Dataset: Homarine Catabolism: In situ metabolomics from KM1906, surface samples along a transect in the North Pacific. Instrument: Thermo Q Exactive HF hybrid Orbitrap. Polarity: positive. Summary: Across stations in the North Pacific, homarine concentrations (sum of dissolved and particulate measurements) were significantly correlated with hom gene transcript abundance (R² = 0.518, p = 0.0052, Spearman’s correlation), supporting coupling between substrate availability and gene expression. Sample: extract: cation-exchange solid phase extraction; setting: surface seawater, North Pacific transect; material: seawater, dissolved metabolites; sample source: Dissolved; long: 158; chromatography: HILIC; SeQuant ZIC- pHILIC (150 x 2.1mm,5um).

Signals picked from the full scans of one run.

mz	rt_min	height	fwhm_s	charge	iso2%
220.925	12.18	2.8e4	33	-	-
204.931	12.18	2.0e4	21	-	-
299.943	12.18	1.9e4	51	-	-
227.440	12.18	1.5e4	18	-	-
268.250	12.19	3.2e4	97	-	-
178.123	12.19	1.7e4	31	-	-
274.910	12.21	2.3e4	24	-	-
314.886	12.21	2.1e4	34	-	-
482.837	12.21	2.1e4	14	-	-
301.885	12.21	1.8e4	35	-	-
378.862	12.22	6.1e4	49	-	-
268.893	12.22	2.7e4	38	-	-
380.859	12.22	2.5e4	43	-	-
296.918	12.22	1.6e4	8	-	-
139.050	12.22	1.5e4	18	-	-
234.918	12.24	6.6e4	50	-	-
178.009	12.24	2.6e4	14	-	-
251.985	12.24	1.9e4	70	-	-
112.095	12.24	1.7e4	22	-	-
228.084	12.24	1.6e4	8	-	-
158.097	12.24	1.5e4	33	-	-
219.936	12.26	1.8e4	47	-	-
128.082	12.26	1.5e4	42	-	-
120.972	12.27	2.4e4	47	-	-
315.301	12.27	1.9e4	82	-	-
168.946	12.29	7.8e4	61	-	-
134.045	12.29	3.9e4	13	-	-
206.102	12.29	2.8e4	13	-	-
398.913	12.29	2.5e4	37	-	-
140.082	12.29	2.3e4	134	-	-
452.881	12.29	2.0e4	11	-	-
186.944	12.29	1.8e4	41	-	-
212.165	12.29	1.7e4	54	-	-
202.933	12.29	1.7e4	25	-	-
203.956	12.30	6.0e4	56	-	-
382.877	12.30	4.7e4	56	-	-
71.050	12.30	1.8e4	118	-	-
116.082	12.30	1.8e4	36	-	-
143.011	12.30	1.7e4	48	-	-
246.099	12.30	1.6e4	64	-	-
198.950	12.30	1.6e4	17	-	-
158.118	12.30	1.5e4	10	-	-
436.342	12.30	1.5e4	26	-	-
80.948	12.30	1.5e4	7	-	-
126.053	12.32	1.5e4	8	-	-
360.181	12.35	1.6e4	7	-	-
755.044	12.37	1.8e4	17	-	-
288.290	12.37	1.5e4	11	-	-
353.266	12.37	1.5e4	9	-	-
105.070	12.37	1.5e4	21	-	-
230.175	12.37	1.5e4	42	-	-
125.038	12.38	2.4e4	94	-	-
92.071	12.38	2.3e4	36	-	-
256.165	12.38	1.6e4	55	-	-
60.058	12.41	5.9e4	177	-	-
545.110	12.41	3.4e4	11	-	-
455.085	12.41	1.8e4	12	-	-
459.095	12.41	1.8e4	13	-	-
227.441	12.41	1.8e4	23	-	-
433.104	12.43	5.8e4	15	-	-
495.116	12.43	3.0e4	14	-	-
455.123	12.43	3.0e4	12	-	-
477.104	12.43	3.0e4	13	-	-
418.160	12.43	2.7e4	16	-	-
649.108	12.43	2.7e4	13	-	-
142.038	12.43	2.5e4	16	-	-
460.125	12.43	2.5e4	16	-	-
629.092	12.43	2.4e4	18	-	-
121.076	12.43	2.0e4	81	-	-
357.099	12.43	1.8e4	31	-	-
340.348	12.43	1.6e4	42	-	-
476.164	12.43	1.6e4	6	-	-
189.060	12.44	4.5e4	17	-	-
392.116	12.44	2.5e4	15	-	-
815.284	12.44	2.5e4	10	-	-
153.077	12.44	2.1e4	35	-	-
186.185	12.44	2.0e4	104	-	-
505.093	12.44	1.6e4	10	-	-
417.126	12.46	2.0e4	15	-	-
140.107	12.46	1.6e4	24	-	-
102.046	12.46	1.5e4	12	-	-
151.097	12.46	1.5e4	9	-	-
400.222	12.47	5.7e4	13	-	-
726.347	12.47	4.4e4	11	-	-
398.124	12.47	3.9e4	15	-	-
89.042	12.47	3.2e4	12	-	-
520.176	12.47	2.7e4	10	-	-
102.067	12.47	1.9e4	47	-	-
420.332	12.47	1.8e4	9	-	-
588.234	12.49	6.8e4	13	-	-
543.162	12.49	5.8e4	13	-	-
375.139	12.49	4.7e4	15	-	-
730.299	12.49	4.6e4	10	-	-
337.153	12.49	4.1e4	16	-	-
462.124	12.49	2.9e4	14	-	-
537.145	12.49	2.8e4	9	-	-
374.137	12.49	2.4e4	11	-	-
370.184	12.49	2.1e4	12	-	-
435.105	12.49	1.5e4	12	-	-
515.163	12.51	4.8e4	11	-	-
374.195	12.52	4.9e4	15	-	-
265.041	12.52	3.9e4	15	-	-
673.096	12.52	2.0e4	9	-	-
166.050	12.52	1.8e4	112	-	-
227.437	12.52	1.8e4	31	-	-
250.128	12.52	1.7e4	16	-	-
202.032	12.54	4.0e4	14	-	-
481.120	12.54	2.1e4	11	-	-
627.145	12.54	1.9e4	11	-	-
329.280	12.54	1.7e4	31	-	-
249.185	12.54	1.6e4	53	-	-
93.070	12.54	1.6e4	13	-	-
176.067	12.55	3.5e4	14	-	-
311.057	12.57	5.2e4	10	-	-
544.214	12.57	4.3e4	10	-	-
264.007	12.57	3.4e4	16	-	-
208.049	12.57	2.3e4	12	-	-
362.970	12.57	1.9e4	10	-	-
227.081	12.57	1.8e4	12	-	-
314.147	12.57	1.5e4	41	-	-
185.154	12.57	1.5e4	5	-	-
243.059	12.58	5.9e4	15	-	-
333.039	12.58	3.9e4	10	-	-
224.014	12.58	3.1e4	15	-	-
570.147	12.58	2.5e4	9	-	-
188.128	12.58	2.1e4	33	-	-
396.395	12.58	1.9e4	85	-	-
361.028	12.58	1.8e4	8	-	-
228.997	12.60	6.4e4	17	-	-
593.133	12.60	2.7e4	11	-	-
226.047	12.60	2.6e4	12	-	-
548.165	12.60	1.7e4	9	-	-
100.040	12.60	1.7e4	43	-	-
183.161	12.60	1.6e4	53	-	-
204.979	12.60	1.6e4	15	-	-
242.025	12.61	1.9e4	14	-	-
220.925	12.61	1.5e4	8	-	-
274.932	12.63	1.7e4	9	-	-
172.024	12.65	4.1e4	13	-	-
258.021	12.65	3.6e4	13	-	-
232.969	12.65	2.0e4	12	-	-
358.201	12.65	1.9e4	20	-	-
293.031	12.66	2.7e4	11	-	-
124.041	12.66	1.9e4	46	-	-
252.004	12.66	1.6e4	9	-	-
215.988	12.68	2.8e4	15	-	-
190.057	12.69	4.6e4	17	-	-
273.986	12.69	2.1e4	11	-	-
113.060	12.69	1.9e4	36	-	-
150.091	12.69	1.6e4	5	-	-
236.039	12.71	2.4e4	13	-	-
423.904	12.71	1.5e4	15	-	-
278.969	12.72	2.3e4	11	-	-
299.943	12.72	1.6e4	44	-	-
412.942	12.74	1.7e4	9	-	-
353.906	12.80	2.4e4	42	-	-
452.881	12.82	1.9e4	55	-	-
157.122	12.84	1.5e4	13	-	-
212.033	12.85	1.6e4	15	-	-
122.060	12.87	2.1e4	55	-	-
134.097	12.87	1.9e4	5	-	-
135.067	12.87	1.8e4	15	-	-
120.056	12.88	5.7e4	16	-	-
96.056	12.88	5.3e4	14	-	-
85.051	12.88	5.1e4	12	-	-
294.972	12.88	4.1e4	49	-	-
69.045	12.88	3.7e4	14	-	-
86.097	12.88	2.9e4	13	-	-
107.061	12.88	2.5e4	15	-	-
120.972	12.88	2.5e4	75	-	-
300.977	12.88	2.4e4	52	-	-
70.041	12.88	2.1e4	8	-	-
380.859	12.88	2.1e4	36	-	-
620.780	12.88	1.8e4	18	-	-
185.117	12.88	1.8e4	123	-	-
211.097	12.88	1.7e4	86	-	-
211.169	12.88	1.5e4	15	-	-
227.441	12.88	1.5e4	7	-	-
478.865	12.90	7.5e4	94	-	-
240.918	12.90	6.1e4	75	-	-
77.039	12.90	2.7e4	52	-	-
302.882	12.90	1.5e4	28	-	-
383.876	12.90	1.5e4	20	-	-
136.112	12.91	1.5e4	32	-	-
144.081	12.93	2.3e4	38	-	-
93.045	12.93	2.1e4	75	-	-
318.896	12.93	2.1e4	35	-	-
278.995	12.93	2.0e4	63	-	-
108.045	12.93	1.7e4	28	-	-
165.068	12.93	1.5e4	22	-	-
582.838	12.93	1.5e4	12	-	-
274.910	12.95	3.3e4	21	-	-
73.040	12.95	2.1e4	43	-	-
73.085	12.96	1.6e4	7	-	-
156.077	12.96	1.5e4	73	-	-
244.933	12.96	1.5e4	16	-	-
140.959	12.98	7.1e4	74	-	-
378.862	12.98	4.5e4	51	-	-
315.921	12.98	4.0e4	54	-	-
268.893	12.98	3.2e4	76	-	-
